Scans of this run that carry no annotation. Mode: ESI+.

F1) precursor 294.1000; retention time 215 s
strong (>30%): 161.0742 160.0871
medium (5-30%): 248.1353 247.1102 133.0972 132.0825

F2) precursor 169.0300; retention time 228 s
strong (>30%): 152.0141 141.0705
medium (5-30%): 151.1166 126.1625
weak (<5%): 142.1179 137.1535

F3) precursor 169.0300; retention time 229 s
strong (>30%): 152.0132 141.0200
medium (5-30%): 151.0862 126.0372
weak (<5%): 142.0812 137.0453 125.0898

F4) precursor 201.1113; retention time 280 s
strong (>30%): 183.0559 129.0424
medium (5-30%): 147.1091 111.0746
weak (<5%): 101.0877

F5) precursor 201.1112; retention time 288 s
strong (>30%): 183.1178 129.0821
medium (5-30%): 147.0630 111.1038
weak (<5%): 101.1124

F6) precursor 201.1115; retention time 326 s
strong (>30%): 183.0857 129.1016
medium (5-30%): 147.0653 111.1004
weak (<5%): 101.0915

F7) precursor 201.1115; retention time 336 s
strong (>30%): 183.0714 129.0463
medium (5-30%): 147.0656 111.0692
weak (<5%): 101.0839

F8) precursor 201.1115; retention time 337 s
strong (>30%): 183.0923 129.0716
medium (5-30%): 147.0603 111.0797

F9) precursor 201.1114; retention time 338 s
strong (>30%): 183.1155 129.0732
medium (5-30%): 147.0728 111.0940
weak (<5%): 101.0961

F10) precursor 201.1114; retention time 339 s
strong (>30%): 183.1418 129.0771
medium (5-30%): 147.0969 111.1014

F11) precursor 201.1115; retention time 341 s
strong (>30%): 183.0924 129.0412
medium (5-30%): 147.0491 111.0949

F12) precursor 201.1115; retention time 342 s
strong (>30%): 183.1318 129.1233
medium (5-30%): 147.1628 111.1240

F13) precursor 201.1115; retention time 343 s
strong (>30%): 183.0735 129.0532
medium (5-30%): 147.0631 111.0672
weak (<5%): 101.0552

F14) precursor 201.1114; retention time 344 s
strong (>30%): 183.0688 129.0821
medium (5-30%): 147.0650 111.0920
weak (<5%): 101.1262

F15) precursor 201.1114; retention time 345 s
strong (>30%): 183.1264 129.0459 111.0919
medium (5-30%): 147.1493 101.1259

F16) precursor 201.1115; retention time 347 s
strong (>30%): 183.0967 129.0764 111.0832
medium (5-30%): 147.0807

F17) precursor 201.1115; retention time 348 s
strong (>30%): 183.0895 129.0821
medium (5-30%): 147.0292 111.0977
weak (<5%): 101.1248

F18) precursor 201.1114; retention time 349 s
strong (>30%): 183.0787 129.0851 111.0823
medium (5-30%): 147.0552
weak (<5%): 165.1422 101.1140

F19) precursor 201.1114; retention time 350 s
strong (>30%): 183.1099 129.0807 111.0886
medium (5-30%): 147.0854
weak (<5%): 101.0992

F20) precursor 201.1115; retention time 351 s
strong (>30%): 183.1130 129.0588
medium (5-30%): 147.0666 111.0906
weak (<5%): 101.0897

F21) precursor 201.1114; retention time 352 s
strong (>30%): 183.1218 129.0881
medium (5-30%): 147.1357 111.1062
weak (<5%): 155.0396

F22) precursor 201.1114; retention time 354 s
strong (>30%): 183.0876 129.0853
medium (5-30%): 147.0669 111.0688
weak (<5%): 101.1070

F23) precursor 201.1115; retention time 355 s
strong (>30%): 183.1047 129.0901 111.0791
medium (5-30%): 147.0480
weak (<5%): 101.0990

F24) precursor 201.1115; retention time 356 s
strong (>30%): 183.1186 129.0985 111.1045
medium (5-30%): 147.1181

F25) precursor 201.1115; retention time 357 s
strong (>30%): 183.1123 129.0856 111.0665
medium (5-30%): 147.0936
weak (<5%): 101.0757

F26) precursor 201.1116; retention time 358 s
strong (>30%): 183.1000 129.0895
medium (5-30%): 147.0617 111.0787
weak (<5%): 155.0168 101.0508

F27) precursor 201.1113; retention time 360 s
strong (>30%): 183.0811 129.0529
medium (5-30%): 147.0743 111.1080
weak (<5%): 101.1094

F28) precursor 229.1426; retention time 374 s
strong (>30%): 211.1559 147.0708 129.1006
medium (5-30%): 193.0924 142.1228 111.0874
weak (<5%): 141.0999

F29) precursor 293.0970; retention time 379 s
strong (>30%): 247.1254 132.1387
weak (<5%): 249.0637

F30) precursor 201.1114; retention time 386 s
strong (>30%): 183.0955 129.0815
medium (5-30%): 147.0778 111.0925
weak (<5%): 101.0955

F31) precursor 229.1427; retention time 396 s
strong (>30%): 211.1494 147.0950 129.1037
medium (5-30%): 193.1390 141.1170 111.1315
weak (<5%): 142.1119

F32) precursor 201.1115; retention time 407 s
strong (>30%): 183.1064 129.1024
medium (5-30%): 147.0821 111.0804

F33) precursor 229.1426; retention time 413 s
strong (>30%): 211.1603 147.1148 129.1032
medium (5-30%): 193.1291 111.1070
weak (<5%): 141.1220

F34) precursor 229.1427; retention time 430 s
strong (>30%): 211.1337 147.0547 129.0511
medium (5-30%): 193.1198
weak (<5%): 141.1848

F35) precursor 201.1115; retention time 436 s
strong (>30%): 183.0616 129.1078 111.0759
medium (5-30%): 147.1032
weak (<5%): 101.1386

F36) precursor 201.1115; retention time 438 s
strong (>30%): 183.1302 129.0848
medium (5-30%): 147.0703 111.1013
weak (<5%): 169.0220 155.0446

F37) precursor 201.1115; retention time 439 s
strong (>30%): 183.1200 129.0896 111.0851
medium (5-30%): 147.0602
weak (<5%): 169.0535 101.1056

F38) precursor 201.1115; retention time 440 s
strong (>30%): 183.1181 129.0957 111.1227
medium (5-30%): 147.1036
weak (<5%): 169.0450 155.0318

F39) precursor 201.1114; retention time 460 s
strong (>30%): 183.0941 129.1035
medium (5-30%): 147.0796 111.0827
weak (<5%): 169.0189 155.0195 101.0978

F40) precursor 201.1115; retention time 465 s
strong (>30%): 183.1038 129.0574 111.0959
medium (5-30%): 155.0072 147.1373
weak (<5%): 165.1536 101.1144

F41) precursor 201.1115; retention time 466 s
strong (>30%): 183.0939 129.0799
medium (5-30%): 155.1093 147.0260 111.0951
weak (<5%): 169.0402 101.1168

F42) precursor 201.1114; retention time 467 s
strong (>30%): 183.0941 129.0426
medium (5-30%): 154.9879 147.0596 111.0605
weak (<5%): 168.9823 101.1402

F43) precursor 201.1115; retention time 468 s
strong (>30%): 183.1313 129.1025
medium (5-30%): 155.0938 147.1142 111.1227
weak (<5%): 169.1702

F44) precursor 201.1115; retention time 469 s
strong (>30%): 183.0935 129.0600
medium (5-30%): 155.0381 147.0767 111.1094
weak (<5%): 169.0271

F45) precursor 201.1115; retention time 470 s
strong (>30%): 183.1075 129.0446 111.0830
medium (5-30%): 155.0208 147.0699
weak (<5%): 169.1041 165.0970 101.0935

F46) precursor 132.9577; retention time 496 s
strong (>30%): 101.0292 88.9930
medium (5-30%): 115.0844 105.0968 88.0631 87.1053
weak (<5%): 91.1115

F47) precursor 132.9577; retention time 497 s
strong (>30%): 101.0044 88.9952
medium (5-30%): 115.1265 105.0867 88.0563 87.0843
weak (<5%): 97.0938 90.0687

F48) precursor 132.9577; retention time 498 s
strong (>30%): 101.0486 88.9660
medium (5-30%): 115.0589 105.1013 90.1270 88.0526 87.1000
weak (<5%): 91.1140

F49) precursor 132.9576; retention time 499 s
strong (>30%): 101.0440 88.9954
medium (5-30%): 115.0467 105.1124 90.0668 88.0895 87.0682 86.1073
weak (<5%): 97.1131

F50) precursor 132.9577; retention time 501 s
strong (>30%): 101.0351 88.9903
medium (5-30%): 115.1248 105.1082 88.0746 87.0974

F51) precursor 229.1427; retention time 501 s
strong (>30%): 211.1269 147.1018 129.1012
medium (5-30%): 199.0903 193.1473 141.1308 111.1110
weak (<5%): 197.0794 185.0645 101.1217

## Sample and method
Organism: Homo sapiens
Instrument: LTQ Orbitrap Velos (Thermo Scientific)
Study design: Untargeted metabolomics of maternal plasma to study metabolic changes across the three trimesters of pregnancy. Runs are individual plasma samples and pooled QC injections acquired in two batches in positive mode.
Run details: material: maternal plasma
Data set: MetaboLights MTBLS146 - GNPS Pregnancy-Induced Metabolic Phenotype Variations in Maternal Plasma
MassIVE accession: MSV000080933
